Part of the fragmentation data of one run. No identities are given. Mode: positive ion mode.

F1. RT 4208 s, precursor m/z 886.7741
pk 264.1852 9, pk 291.3416 11, pk 311.2947 9, pk 316.2648 21, pk 324.3317 8, pk 464.3403 17, pk 502.3418 17, pk 518.6683 9, pk 554.7318 31, pk 559.5140 20, pk 563.5374 12, pk 573.7060 10, pk 584.5443 15, pk 589.7815 58, pk 601.7981 43, pk 602.8295 25, pk 603.6399 47, pk 604.5582 100, pk 605.5801 8, pk 615.4480 13, pk 616.8378 17, pk 619.8261 19, pk 620.8275 14, pk 621.7690 16, pk 629.7379 34, pk 630.6127 27, pk 631.5223 11, pk 632.6757 8, pk 651.9375 15, pk 793.8392 10, pk 804.2297 13, pk 827.6838 21, pk 850.9813 37, pk 861.9817 8, pk 868.9100 90, pk 869.9430 11

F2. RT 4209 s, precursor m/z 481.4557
pk 99.0382 24, pk 109.0907 18, pk 113.1176 27, pk 123.1113 19, pk 124.1558 11, pk 136.0691 5, pk 137.0482 14, pk 138.0699 5, pk 141.1590 41, pk 155.2016 48, pk 165.1443 18, pk 169.1572 31, pk 181.2244 7, pk 183.2271 50, pk 191.2358 4, pk 193.2240 5, pk 197.1991 14, pk 220.1205 20, pk 225.2150 100, pk 226.1811 7, pk 241.1798 54, pk 263.3077 51, pk 264.0996 4, pk 266.1896 9, pk 281.3131 88, pk 290.3512 14, pk 291.3481 12, pk 295.2219 5, pk 297.3528 17, pk 308.3784 34, pk 309.3187 25, pk 355.1007 9, pk 423.4695 4, pk 425.4313 5, pk 438.4807 4, pk 462.2875 13

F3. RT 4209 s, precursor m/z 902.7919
pk 91.0533 4, pk 93.0687 14, pk 94.0723 5, pk 95.0845 41, pk 96.0876 7, pk 97.1002 17, pk 107.0842 10, pk 108.0887 3, pk 109.0999 25, pk 110.1034 6, pk 111.1154 7, pk 119.0843 4, pk 121.0996 23, pk 122.1032 7, pk 123.1155 13, pk 124.9978 7, pk 133.0990 6, pk 135.1151 18, pk 136.1178 7, pk 137.1306 4, pk 146.9805 7, pk 149.1306 8, pk 161.1307 3, pk 165.1620 4, pk 184.0709 100, pk 185.0743 4, pk 186.0717 3, pk 265.2487 9, pk 288.1551 3, pk 310.3074 4, pk 339.2830 4, pk 407.9037 3, pk 601.5221 3, pk 602.5131 5, pk 603.5236 15, pk 659.4990 3

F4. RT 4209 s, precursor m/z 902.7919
pk 351.2531 4, pk 552.6136 3, pk 563.6310 10, pk 564.5896 13, pk 571.5430 14, pk 573.5714 12, pk 574.5710 7, pk 575.6094 6, pk 576.5464 5, pk 577.5913 5, pk 590.6123 6, pk 595.5144 4, pk 597.5065 19, pk 599.5461 18, pk 600.4288 4, pk 601.6215 13, pk 602.6102 26, pk 603.5674 77, pk 604.6615 12, pk 605.6723 14, pk 606.6698 6, pk 621.5264 97, pk 623.6383 35, pk 625.6359 26, pk 627.3048 3, pk 630.6869 3, pk 631.6183 6, pk 645.6412 14, pk 646.5518 20, pk 647.5113 22, pk 649.5309 24, pk 675.5529 17, pk 843.6748 43, pk 867.8176 8, pk 884.7736 5, pk 885.8423 100

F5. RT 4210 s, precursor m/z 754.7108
pk 317.3518 7, pk 331.2634 5, pk 363.2250 13, pk 364.2784 5, pk 391.3874 12, pk 392.3468 56, pk 393.4386 20, pk 394.3556 10, pk 416.2879 7, pk 453.4517 8, pk 456.3451 6, pk 481.4990 21, pk 495.6614 9, pk 509.5725 17, pk 537.5233 6, pk 549.4132 13, pk 571.5768 21, pk 582.6085 7, pk 613.7587 20, pk 624.3666 8, pk 636.3813 6, pk 656.4796 10, pk 677.1328 8, pk 677.9813 7, pk 693.7426 7, pk 694.4592 13, pk 695.6377 94, pk 696.8170 16, pk 709.5610 6, pk 711.6517 11, pk 713.5369 6, pk 727.1240 7, pk 735.7450 41, pk 736.7081 100, pk 737.6232 24, pk 745.3715 10

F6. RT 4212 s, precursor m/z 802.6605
pk 184.0446 100, pk 207.1349 1, pk 231.2785 5, pk 245.0777 2, pk 269.0917 1, pk 296.8277 2, pk 312.1562 4, pk 379.6645 1, pk 425.6897 1, pk 446.3915 3, pk 470.4403 3, pk 477.8411 1, pk 522.4355 3, pk 524.5358 6, pk 529.7701 4, pk 544.1951 2, pk 552.8163 2, pk 559.5143 4, pk 560.3622 4, pk 562.3961 3, pk 573.8022 2, pk 574.5077 3, pk 621.8749 1, pk 742.3094 3, pk 748.2673 10, pk 766.6344 1, pk 784.7604 19, pk 786.8851 2, pk 800.7207 3

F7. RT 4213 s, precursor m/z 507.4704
pk 95.0845 39, pk 97.1002 100, pk 109.1000 32, pk 111.0790 6, pk 111.1156 41, pk 121.0994 15, pk 123.1152 15, pk 125.1313 10, pk 135.1151 15, pk 137.1312 5, pk 169.8033 3, pk 191.1779 7, pk 209.1863 8, pk 231.1177 3, pk 241.2142 5, pk 242.0051 4, pk 243.0136 6, pk 255.8586 5, pk 433.3371 4, pk 441.7739 4, pk 467.0179 4, pk 507.4740 28

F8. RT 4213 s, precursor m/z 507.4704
pk 119.0485 7, pk 121.0375 45, pk 123.0866 16, pk 127.1689 20, pk 135.1033 78, pk 137.0084 12, pk 138.9608 7, pk 177.1823 7, pk 179.1632 22, pk 191.2136 10, pk 209.2313 11, pk 211.2700 13, pk 217.0769 12, pk 223.2531 8, pk 225.1161 32, pk 226.0650 12, pk 239.2794 23, pk 240.1865 7, pk 253.2876 33, pk 255.1117 36, pk 257.2646 23, pk 271.1216 34, pk 277.2802 10, pk 281.3290 17, pk 307.3622 100, pk 349.3217 19, pk 355.3061 14, pk 438.7275 4, pk 443.2194 14, pk 451.1603 5, pk 477.5549 15, pk 487.5425 10, pk 489.5385 15, pk 505.3987 6

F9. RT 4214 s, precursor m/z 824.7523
pk 95.0844 29, pk 96.0873 10, pk 97.1000 17, pk 109.0998 25, pk 110.1032 9, pk 111.1153 8, pk 121.0993 5, pk 123.1153 16, pk 124.1184 6, pk 135.1152 6, pk 137.1307 7, pk 138.1334 5, pk 146.9795 5, pk 149.1303 5, pk 151.1469 3, pk 184.0708 100, pk 211.2023 9, pk 212.2062 7, pk 239.2346 11, pk 240.2366 10, pk 265.2494 12, pk 266.2524 10, pk 267.2573 4, pk 523.4647 26, pk 524.4681 75, pk 525.4715 76, pk 549.4792 19, pk 550.4833 74, pk 551.4872 87, pk 552.4954 10, pk 553.5034 9, pk 577.5095 17, pk 578.5142 66, pk 579.5174 92, pk 619.5967 4, pk 765.5602 13

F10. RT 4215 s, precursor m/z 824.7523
pk 495.5473 1, pk 496.5268 3, pk 497.5533 1, pk 523.5396 30, pk 524.5120 81, pk 525.5062 90, pk 549.5217 18, pk 550.5225 67, pk 551.5296 82, pk 552.5527 11, pk 553.5212 12, pk 577.5925 20, pk 578.5659 64, pk 579.5452 100, pk 607.6788 1, pk 765.6477 11, pk 807.0327 3, pk 807.8005 32

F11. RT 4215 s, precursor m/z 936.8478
pk 311.3164 13, pk 312.3240 21, pk 315.3254 12, pk 340.2606 15, pk 344.3728 14, pk 413.4607 8, pk 443.5249 7, pk 493.5037 6, pk 577.4349 7, pk 585.9283 6, pk 588.6080 11, pk 589.5421 10, pk 591.6914 8, pk 612.6621 5, pk 627.5703 18, pk 629.4727 18, pk 634.6086 13, pk 639.5315 11, pk 655.5505 7, pk 683.5436 24, pk 684.2805 14, pk 732.0817 8, pk 741.2809 13, pk 751.9896 5, pk 822.0688 10, pk 844.5219 5, pk 866.4545 13, pk 876.9923 8, pk 880.9445 12, pk 891.9607 10, pk 893.7915 5, pk 906.9155 16, pk 917.8793 13, pk 919.9551 100, pk 921.0354 7, pk 926.2893 10

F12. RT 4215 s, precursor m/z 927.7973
pk 91.0533 28, pk 93.0690 27, pk 95.0844 100, pk 96.0877 25, pk 97.1000 34, pk 105.0687 24, pk 107.0843 26, pk 109.1000 60, pk 110.1032 23, pk 119.0842 24, pk 121.0997 67, pk 122.1033 20, pk 123.1154 29, pk 133.0996 32, pk 135.1150 57, pk 149.1304 30, pk 184.0707 51, pk 265.2490 29, pk 266.2514 22, pk 339.2850 27, pk 340.2874 33, pk 351.2254 21, pk 576.5001 23, pk 577.5074 50, pk 578.5077 26, pk 599.4940 35, pk 602.5147 24, pk 603.5272 24, pk 604.5292 45, pk 605.5298 36, pk 626.5106 28, pk 627.5178 62, pk 628.5236 72, pk 630.5421 20, pk 645.4754 36, pk 671.4893 33

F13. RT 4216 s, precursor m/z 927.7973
pk 351.2010 2, pk 575.7480 2, pk 576.5762 5, pk 577.5803 8, pk 578.6340 6, pk 579.5713 4, pk 580.5520 3, pk 599.4924 12, pk 600.4962 4, pk 601.5450 2, pk 602.5409 3, pk 603.5914 5, pk 604.5864 12, pk 605.6005 13, pk 606.5401 11, pk 625.5403 2, pk 626.5984 5, pk 627.5029 17, pk 628.5760 17, pk 629.5986 3, pk 630.6623 4, pk 645.5305 10, pk 646.4819 3, pk 653.6125 3, pk 654.7389 5, pk 655.7408 4, pk 656.6450 3, pk 671.5739 10, pk 672.7146 4, pk 868.7703 2, pk 892.8350 6, pk 909.1520 2, pk 909.9624 9, pk 910.8336 100, pk 911.8909 2, pk 927.8059 48

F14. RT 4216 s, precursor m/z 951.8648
pk 91.0531 40, pk 93.0688 40, pk 95.0844 100, pk 96.0878 26, pk 97.1001 38, pk 105.0686 20, pk 107.0845 31, pk 109.0998 70, pk 111.1155 20, pk 117.0683 22, pk 119.0838 26, pk 121.0996 68, pk 122.1026 18, pk 123.1153 39, pk 131.0840 29, pk 133.0994 28, pk 135.1149 58, pk 136.1185 20, pk 147.1150 31, pk 149.1300 34, pk 184.0701 23, pk 201.1613 25, pk 265.2486 35, pk 266.2519 24, pk 306.0036 91, pk 602.5139 36, pk 603.5223 68, pk 604.5286 47, pk 605.5320 41, pk 625.5067 21, pk 651.5222 23, pk 652.5280 81, pk 653.5325 97, pk 654.5451 27, pk 655.5523 30, pk 671.4906 40

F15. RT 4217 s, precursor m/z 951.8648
pk 306.1269 3, pk 340.3719 2, pk 351.2744 5, pk 464.5149 5, pk 492.4767 3, pk 493.9742 2, pk 546.5457 2, pk 548.5322 4, pk 549.5785 3, pk 574.5922 5, pk 602.5769 3, pk 603.7802 14, pk 604.6525 5, pk 605.6721 8, pk 606.6575 3, pk 615.0408 3, pk 625.6652 67, pk 629.6788 2, pk 643.5474 4, pk 645.5192 6, pk 647.8572 4, pk 649.6119 6, pk 651.7795 8, pk 652.6110 15, pk 653.6821 15, pk 655.7764 4, pk 669.5101 8, pk 671.5613 100, pk 673.6311 2, pk 684.6644 4, pk 696.7557 2, pk 697.6089 6, pk 893.7523 5, pk 934.3523 6, pk 935.1407 8, pk 935.8934 53

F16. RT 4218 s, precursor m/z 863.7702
pk 401.6970 12, pk 419.6936 13, pk 501.5984 13, pk 525.6083 18, pk 526.5022 20, pk 534.6303 15, pk 535.5779 12, pk 538.6415 13, pk 549.5079 11, pk 551.8069 10, pk 552.6431 45, pk 554.5801 12, pk 559.6644 10, pk 564.6222 11, pk 565.6882 22, pk 569.6510 17, pk 570.3782 12, pk 582.7067 11, pk 583.5629 35, pk 585.5962 65, pk 597.6680 68, pk 599.6405 31, pk 607.6614 10, pk 609.5867 76, pk 610.5527 14, pk 611.5939 100, pk 615.7241 13, pk 623.6116 29, pk 624.6232 16, pk 637.1926 9, pk 679.7905 15, pk 709.7977 13, pk 719.6366 15, pk 805.7231 26, pk 821.5735 12, pk 846.7915 48

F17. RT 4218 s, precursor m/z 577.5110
pk 93.0690 10, pk 95.0846 87, pk 96.0878 4, pk 97.0638 2, pk 97.1002 41, pk 99.0794 3, pk 107.0844 10, pk 109.1000 64, pk 110.1034 2, pk 111.0793 3, pk 111.1157 18, pk 113.0949 2, pk 121.0998 32, pk 122.1031 2, pk 123.1155 30, pk 124.1189 2, pk 125.1311 5, pk 135.1153 31, pk 136.1188 2, pk 137.1309 14, pk 139.1102 3, pk 149.1307 17, pk 151.1464 9, pk 153.1255 3, pk 163.1463 8, pk 165.1618 8, pk 177.1617 3, pk 179.1772 2, pk 191.1767 2, pk 221.2238 4, pk 239.2341 18, pk 247.2390 13, pk 265.2496 26, pk 266.2532 3, pk 313.2699 2, pk 577.5117 100

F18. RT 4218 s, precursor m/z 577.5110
pk 121.1356 2, pk 123.1311 3, pk 125.1438 1, pk 135.0410 5, pk 137.1206 3, pk 139.1184 1, pk 149.0498 4, pk 151.1466 3, pk 163.1459 2, pk 165.0656 3, pk 177.1508 1, pk 179.0970 1, pk 191.1936 1, pk 205.1119 1, pk 209.1836 1, pk 221.2416 4, pk 237.1754 2, pk 238.2929 1, pk 239.1706 27, pk 247.2007 14, pk 265.2088 56, pk 266.1874 2, pk 275.2897 1, pk 293.2684 2, pk 295.1929 1, pk 297.2568 1, pk 303.3079 2, pk 313.2551 14, pk 321.2490 13, pk 322.2370 1, pk 323.2911 1, pk 349.3736 1, pk 502.7195 1, pk 503.5163 7, pk 521.6013 1, pk 577.5159 100

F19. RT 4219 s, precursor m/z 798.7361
pk 95.0844 3, pk 96.0873 2, pk 109.1000 3, pk 123.1158 2, pk 124.9989 2, pk 154.9046 2, pk 182.7913 2, pk 184.0709 100, pk 253.0138 1, pk 523.4631 3, pk 524.4683 14, pk 525.4713 12, pk 551.4602 2, pk 552.5007 6, pk 553.5031 7, pk 604.8768 2, pk 699.2774 2

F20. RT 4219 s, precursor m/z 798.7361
pk 184.0579 26, pk 296.2844 8, pk 313.2202 17, pk 422.4101 11, pk 457.1018 5, pk 523.5544 31, pk 524.6243 26, pk 525.4962 9, pk 542.5944 23, pk 551.6515 23, pk 552.7009 40, pk 553.6832 49, pk 591.8014 13, pk 661.5085 14, pk 672.1379 4, pk 739.5243 100, pk 740.3589 33, pk 755.9774 7, pk 781.2175 55

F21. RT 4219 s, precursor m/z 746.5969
pk 165.0924 1, pk 184.0222 100, pk 184.7829 3, pk 463.7143 1, pk 490.4183 2, pk 496.5171 1, pk 547.4681 2, pk 548.7483 1, pk 563.7125 2, pk 595.7048 1, pk 605.6730 4, pk 634.6954 1, pk 653.6672 2, pk 654.8832 1, pk 686.2029 2, pk 703.5883 2, pk 704.7954 1, pk 711.6600 1, pk 717.6763 1, pk 728.0281 5, pk 728.8396 3

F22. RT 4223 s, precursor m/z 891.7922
pk 199.1507 16, pk 289.1489 22, pk 313.7438 29, pk 369.9554 24, pk 414.1789 26, pk 532.3708 23, pk 549.7911 42, pk 571.3593 15, pk 583.5114 15, pk 591.6400 27, pk 595.6060 43, pk 597.4425 14, pk 599.4592 89, pk 600.6107 30, pk 602.5304 16, pk 609.4938 100, pk 610.7285 38, pk 612.6746 25, pk 613.5475 25, pk 623.7128 31, pk 624.7617 33, pk 634.5591 60, pk 635.4675 89, pk 638.4603 24, pk 640.6936 37, pk 662.2188 22, pk 663.8062 25, pk 674.8317 14, pk 709.0348 20, pk 809.8556 14, pk 822.2123 26, pk 834.0769 62, pk 856.5303 26, pk 863.6577 27, pk 873.9453 34, pk 874.8517 31

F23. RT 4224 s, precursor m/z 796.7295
pk 184.0506 6, pk 395.2438 2, pk 464.4382 2, pk 523.5657 100, pk 551.4887 80, pk 579.3649 13, pk 655.9283 6, pk 684.6119 10, pk 737.1345 4, pk 778.5664 11

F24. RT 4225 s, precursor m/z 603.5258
pk 91.0532 3, pk 93.0689 22, pk 95.0845 100, pk 96.0877 1, pk 97.0638 5, pk 97.1002 57, pk 99.0794 4, pk 107.0844 24, pk 109.1000 69, pk 111.0793 6, pk 111.1157 26, pk 113.0948 4, pk 121.0998 70, pk 123.1155 27, pk 125.0946 4, pk 125.1311 4, pk 127.1101 2, pk 135.1152 69, pk 137.1309 11, pk 139.1101 7, pk 141.1257 2, pk 149.1307 36, pk 151.1463 11, pk 153.1256 6, pk 163.1462 13, pk 165.1618 10, pk 167.1410 3, pk 177.1617 6, pk 179.1771 3, pk 181.1562 2, pk 191.1772 4, pk 205.1922 3, pk 247.2390 25, pk 265.2495 46, pk 339.2851 3, pk 603.5270 76

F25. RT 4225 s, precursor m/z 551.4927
pk 93.0688 8, pk 95.0845 100, pk 96.0878 19, pk 97.1001 36, pk 98.1034 8, pk 99.0793 3, pk 107.0842 6, pk 108.0876 3, pk 109.0999 65, pk 110.1033 12, pk 111.1155 14, pk 112.1189 4, pk 121.0997 20, pk 122.1029 8, pk 123.1154 35, pk 124.1186 6, pk 125.1308 4, pk 135.1151 17, pk 136.1185 9, pk 137.1307 15, pk 138.1340 3, pk 149.1305 9, pk 150.1339 5, pk 151.1460 6, pk 163.1459 3, pk 165.1615 4, pk 211.2026 6, pk 212.2057 4, pk 221.2232 4, pk 237.2182 3, pk 238.2211 3, pk 239.2341 13, pk 248.2423 2, pk 265.2498 3, pk 266.2527 4, pk 551.4926 48

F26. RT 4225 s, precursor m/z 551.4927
pk 121.0090 3, pk 123.0832 12, pk 125.1479 5, pk 135.1268 8, pk 136.0964 4, pk 137.0744 9, pk 149.0463 5, pk 151.1620 6, pk 165.0829 7, pk 179.1201 3, pk 211.1348 23, pk 212.2374 15, pk 219.2155 4, pk 220.2705 5, pk 221.1656 10, pk 237.1784 18, pk 238.2192 16, pk 239.1906 100, pk 240.2495 13, pk 247.2319 7, pk 248.2623 6, pk 265.2237 32, pk 266.2410 38, pk 267.2631 9, pk 285.1614 5, pk 286.2727 5, pk 294.2722 3, pk 295.3609 4, pk 297.1798 3, pk 314.3508 5, pk 315.2610 3, pk 321.3441 4, pk 322.3290 9, pk 476.5306 10, pk 477.5478 4, pk 495.4986 4

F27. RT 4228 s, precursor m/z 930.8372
pk 393.3606 2, pk 461.4467 3, pk 476.7106 3, pk 492.4771 4, pk 549.5034 8, pk 550.6195 5, pk 551.5587 2, pk 575.4382 2, pk 577.3716 3, pk 578.6160 11, pk 585.6055 14, pk 597.6482 4, pk 599.6058 17, pk 600.5431 9, pk 601.5133 3, pk 603.6750 9, pk 609.6953 5, pk 619.5120 4, pk 622.9603 5, pk 624.6267 3, pk 625.6027 45, pk 626.7017 24, pk 627.6167 5, pk 629.5909 3, pk 645.7041 2, pk 647.4949 100, pk 648.5360 91, pk 649.6577 23, pk 660.6298 2, pk 673.5649 20, pk 674.4885 11, pk 675.6560 5, pk 676.9404 5, pk 908.8822 2, pk 912.0031 3, pk 913.9307 17

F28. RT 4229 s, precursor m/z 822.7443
pk 95.0845 19, pk 97.1001 6, pk 100.0322 2, pk 109.0999 16, pk 111.1159 5, pk 121.0996 5, pk 123.1155 10, pk 125.1324 3, pk 135.1154 7, pk 137.1308 7, pk 151.1476 2, pk 206.2192 2, pk 211.2031 8, pk 216.0993 2, pk 230.8453 2, pk 237.2179 4, pk 239.2331 11, pk 245.2004 2, pk 265.2499 11, pk 267.9903 2, pk 297.8309 2, pk 300.8663 2, pk 477.8008 2, pk 521.4453 2, pk 523.4648 65, pk 549.4802 100, pk 551.4966 27, pk 558.1160 2, pk 577.5114 61, pk 580.6694 2, pk 605.5192 3, pk 654.4856 2

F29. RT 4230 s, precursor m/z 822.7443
pk 521.5090 5, pk 523.5387 87, pk 549.5489 100, pk 550.4511 3, pk 551.5665 43, pk 552.4587 1, pk 577.5894 73, pk 578.4590 1, pk 605.6228 1, pk 805.7439 19, pk 806.4911 2

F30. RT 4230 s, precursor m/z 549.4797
pk 93.0688 9, pk 95.0845 81, pk 97.0637 2, pk 97.1001 34, pk 99.0792 4, pk 107.0843 10, pk 109.0999 53, pk 111.0792 4, pk 111.1155 18, pk 113.0946 2, pk 121.0997 36, pk 123.1153 32, pk 125.0945 3, pk 125.1310 3, pk 127.1101 2, pk 135.1151 33, pk 137.1307 18, pk 139.1100 5, pk 149.1305 15, pk 151.1463 7, pk 153.1254 3, pk 163.1460 6, pk 165.1617 4, pk 177.1617 3, pk 191.1764 1, pk 193.1926 2, pk 211.2026 13, pk 219.2077 9, pk 221.2227 2, pk 237.2182 13, pk 239.2338 8, pk 247.2388 8, pk 265.2491 13, pk 285.2361 1, pk 313.2694 2, pk 549.4803 100

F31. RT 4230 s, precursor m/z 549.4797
pk 121.1514 8, pk 123.1329 8, pk 125.1302 5, pk 127.1476 2, pk 135.0738 20, pk 137.1679 10, pk 139.1467 3, pk 149.0620 15, pk 151.1303 7, pk 153.1969 4, pk 163.1464 12, pk 165.1602 6, pk 177.1867 2, pk 191.1620 3, pk 193.1562 2, pk 195.1827 2, pk 201.2120 2, pk 205.1395 2, pk 211.1150 60, pk 219.1952 21, pk 237.1860 68, pk 238.0953 3, pk 239.1774 58, pk 247.1818 23, pk 265.1937 100, pk 266.2989 5, pk 269.2867 3, pk 275.1843 3, pk 285.2983 14, pk 293.2778 15, pk 295.3006 3, pk 297.2531 2, pk 313.2661 48, pk 321.2901 11, pk 475.3507 23, pk 493.4748 3

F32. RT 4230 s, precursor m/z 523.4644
pk 93.0688 1, pk 95.0845 50, pk 97.1001 16, pk 99.0795 1, pk 109.1000 37, pk 111.1156 11, pk 123.1154 23, pk 125.1309 2, pk 137.1308 11, pk 139.1470 1, pk 151.1460 4, pk 165.1619 1, pk 193.1924 3, pk 211.2029 19, pk 221.2237 2, pk 239.2338 13, pk 523.4652 100

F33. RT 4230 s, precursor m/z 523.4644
pk 95.0525 1, pk 111.1430 5, pk 123.0524 11, pk 125.1520 3, pk 137.1396 12, pk 151.1613 5, pk 165.1129 1, pk 179.1214 4, pk 183.2294 2, pk 193.1894 8, pk 211.2268 85, pk 212.0615 2, pk 237.9569 2, pk 239.1703 100, pk 267.1766 4, pk 285.0697 2, pk 287.2598 1, pk 295.2653 7

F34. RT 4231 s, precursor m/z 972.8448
pk 291.3402 12, pk 397.2184 14, pk 546.5222 19, pk 574.6575 26, pk 575.5569 87, pk 576.5391 13, pk 577.6293 25, pk 598.5131 13, pk 601.6663 22, pk 603.7426 64, pk 644.4942 14, pk 648.0854 45, pk 649.5453 18, pk 661.6113 15, pk 671.6212 21, pk 673.7409 31, pk 690.9011 18, pk 718.5334 14, pk 727.6328 16, pk 813.6360 25, pk 846.4467 32, pk 875.7991 17, pk 877.7256 15, pk 885.0532 23, pk 912.3579 30, pk 912.9952 20, pk 914.8729 13, pk 917.0686 12, pk 929.9233 18, pk 935.9528 22, pk 937.0042 13, pk 940.6077 12, pk 953.3180 12, pk 954.2629 35, pk 955.0735 100, pk 955.9779 60

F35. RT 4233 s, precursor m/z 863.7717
pk 225.2859 4, pk 311.2252 20, pk 311.8800 3, pk 369.3211 3, pk 507.5368 5, pk 535.5409 94, pk 536.3335 4, pk 537.6877 5, pk 547.6293 4, pk 549.7804 3, pk 551.6471 17, pk 553.6008 5, pk 563.6375 35, pk 564.5535 100, pk 575.6046 8, pk 576.7534 21, pk 577.6689 7, pk 581.6072 4, pk 585.6632 3, pk 589.5593 3, pk 590.7324 5, pk 591.5358 13, pk 592.5504 19, pk 603.6730 16, pk 604.6158 33, pk 607.6360 4, pk 609.7555 23, pk 610.8591 4, pk 611.5884 4, pk 618.9726 3, pk 621.6509 16, pk 623.6551 7, pk 635.6996 7, pk 766.6273 3, pk 845.8132 11, pk 846.9253 38

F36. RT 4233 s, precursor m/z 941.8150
pk 301.3582 14, pk 487.3327 8, pk 538.6206 15, pk 546.7933 11, pk 587.6456 24, pk 593.5283 19, pk 605.6923 13, pk 627.5959 8, pk 630.0345 14, pk 633.8303 37, pk 638.9251 17, pk 643.0291 17, pk 655.9486 15, pk 657.3688 8, pk 658.5848 30, pk 659.6459 93, pk 660.6646 34, pk 662.5891 14, pk 671.4479 29, pk 685.7184 47, pk 686.6429 45, pk 687.4515 21, pk 699.5782 16, pk 700.7723 11, pk 712.2776 18, pk 731.5061 9, pk 736.4929 22, pk 759.0474 15, pk 782.8787 16, pk 881.6910 34, pk 894.2372 17, pk 898.0045 22, pk 906.7546 32, pk 914.0345 15, pk 923.8097 100, pk 924.8837 22

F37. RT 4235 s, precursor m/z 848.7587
pk 93.0686 2, pk 95.0845 23, pk 97.1000 10, pk 107.0841 3, pk 109.1000 18, pk 111.0799 2, pk 111.1157 6, pk 121.0997 12, pk 123.1154 12, pk 125.1313 2, pk 135.1153 11, pk 137.1310 9, pk 149.1306 5, pk 151.1458 4, pk 163.1463 2, pk 165.1655 2, pk 205.2057 1, pk 211.2031 3, pk 219.2083 5, pk 237.2183 10, pk 239.2338 10, pk 247.2384 4, pk 263.2330 3, pk 265.2498 16, pk 313.2712 6, pk 339.2855 3, pk 342.3294 1, pk 387.1031 1, pk 547.4626 3, pk 549.4808 100, pk 551.4957 19, pk 575.4961 79, pk 577.5118 66, pk 603.5258 20, pk 694.8071 1, pk 707.1107 2

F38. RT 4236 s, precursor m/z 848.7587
pk 521.5817 2, pk 523.6371 3, pk 547.5668 4, pk 549.5002 100, pk 550.4508 2, pk 551.6161 22, pk 575.5581 71, pk 576.6171 1, pk 577.5519 87, pk 578.1978 3, pk 603.6100 16, pk 605.6377 3, pk 831.7549 25

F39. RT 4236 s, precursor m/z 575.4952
pk 93.0689 18, pk 95.0845 84, pk 97.0638 4, pk 97.1001 39, pk 99.0793 5, pk 107.0843 18, pk 109.0999 56, pk 111.0793 7, pk 111.1156 16, pk 113.0949 3, pk 121.0997 58, pk 123.1154 34, pk 125.0946 7, pk 125.1309 3, pk 133.0997 4, pk 135.1152 54, pk 137.1308 19, pk 139.1100 9, pk 147.1150 4, pk 149.1306 26, pk 151.1462 8, pk 153.1255 5, pk 161.1306 4, pk 163.1461 12, pk 165.1616 5, pk 175.1459 4, pk 177.1615 4, pk 219.2079 13, pk 237.2183 17, pk 239.2338 5, pk 245.2233 4, pk 247.2389 10, pk 263.2335 11, pk 265.2494 17, pk 339.2852 5, pk 575.4964 100

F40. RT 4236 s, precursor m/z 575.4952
pk 121.0522 9, pk 123.0653 6, pk 125.0741 3, pk 135.0555 18, pk 137.0874 9, pk 139.1306 3, pk 149.0729 13, pk 151.1827 5, pk 161.0975 3, pk 163.1281 12, pk 165.1048 4, pk 175.2000 5, pk 177.1509 8, pk 189.1495 3, pk 219.2246 20, pk 221.1907 3, pk 237.1954 65, pk 239.1627 13, pk 245.2073 13, pk 247.1951 20, pk 249.2499 3, pk 263.1953 26, pk 265.1974 84, pk 293.1900 12, pk 301.3072 4, pk 311.2142 26, pk 313.2441 31, pk 319.2554 54, pk 321.2861 22, pk 335.3134 3, pk 337.2114 4, pk 339.2779 100, pk 483.5047 6, pk 501.5612 33, pk 519.6522 9, pk 557.5519 4

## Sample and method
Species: Homo sapiens
Acquired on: LTQ Orbitrap Velos
Extract: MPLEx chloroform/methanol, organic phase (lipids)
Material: cultured lung cells, lipid extract
Time: 48 h
Treatment: mock infection
Method: lipidomics LC-MS/MS, positive mode, C18 column, LTQ Orbitrap Velos
Strain: Calu-3
Title: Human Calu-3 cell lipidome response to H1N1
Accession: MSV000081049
